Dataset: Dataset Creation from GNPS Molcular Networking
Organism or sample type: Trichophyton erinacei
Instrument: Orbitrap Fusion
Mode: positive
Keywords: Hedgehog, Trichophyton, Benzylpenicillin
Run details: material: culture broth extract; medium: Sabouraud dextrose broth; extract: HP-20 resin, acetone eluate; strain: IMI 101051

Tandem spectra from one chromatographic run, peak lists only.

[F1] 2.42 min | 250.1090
strong (>30%): 221.137 222.123 232.083 233.147 234.126
medium (5-30%): 122.050 123.079 125.100 153.031 177.062 178.018 178.981 181.015 189.160 191.122 194.173 202.165 203.003 204.071 205.082 206.063 207.145 208.143 223.113 231.146
weak (<5%): 153.819 163.122 192.980

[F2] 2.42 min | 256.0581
strong (>30%): 127.028 226.075 238.095
medium (5-30%): 97.040 130.069 142.036 227.029 228.063 237.101
weak (<5%): 84.040 99.050 112.103 114.070 179.993 208.074 210.063 211.012 239.102

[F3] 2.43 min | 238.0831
strong (>30%): 109.045 164.112 192.091
medium (5-30%): 81.040 97.053 130.044 142.094 154.053 192.951 210.127 220.147
weak (<5%): 84.039 110.021 114.041 182.152 211.086

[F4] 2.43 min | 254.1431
strong (>30%): 194.175 195.129
medium (5-30%): 196.111 237.162 238.132
weak (<5%): 196.971 212.161 220.150

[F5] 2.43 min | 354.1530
strong (>30%): 240.173 284.128 306.145 309.119 335.166 336.160 337.060
medium (5-30%): 173.084 192.101 222.143 226.116 238.287 241.103 256.078 264.029 269.220 280.129 282.039 284.950 305.134 307.169 308.084 310.143 311.326 318.215 325.216 326.140 338.013

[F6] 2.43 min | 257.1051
strong (>30%): 229.169
medium (5-30%): 185.098 186.036 212.116 214.025 228.236 238.119 239.115
weak (<5%): 168.153 182.099 197.016 226.041 229.826

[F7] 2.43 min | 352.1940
strong (>30%): 249.136 277.150
medium (5-30%): 250.065 253.128 278.089
weak (<5%): 284.155

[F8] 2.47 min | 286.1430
strong (>30%): 116.071 171.077 173.119
medium (5-30%): 143.113 172.092 189.125
weak (<5%): 117.116 174.061 268.105

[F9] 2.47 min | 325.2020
strong (>30%): 228.075 240.139 297.195
medium (5-30%): 155.084 169.127 211.127 212.063 226.157 229.013 241.054 254.080 268.090 280.143 298.162 307.179
weak (<5%): 127.098 143.113 165.048 167.104 171.108 173.197 183.073 193.056 200.059 230.082 250.152 279.164 308.028

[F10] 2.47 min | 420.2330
strong (>30%): 354.173 384.203 402.200
medium (5-30%): 276.130 351.192 355.163 385.178 403.117
weak (<5%): 257.060 277.122 350.136 352.232 366.117 374.255 410.890

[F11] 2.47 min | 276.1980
strong (>30%): 230.230 248.204 258.148
medium (5-30%): 259.063
weak (<5%): 231.154

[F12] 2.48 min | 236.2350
strong (>30%): 162.057 218.131
medium (5-30%): 122.064 124.083 134.051 144.109 145.986 149.991 159.039 160.089 163.059 164.055 172.065 175.992 190.087 191.133 194.126 200.080 204.010 208.170 209.123
weak (<5%): 135.030 148.039 151.999 161.126 188.067 192.086 220.046
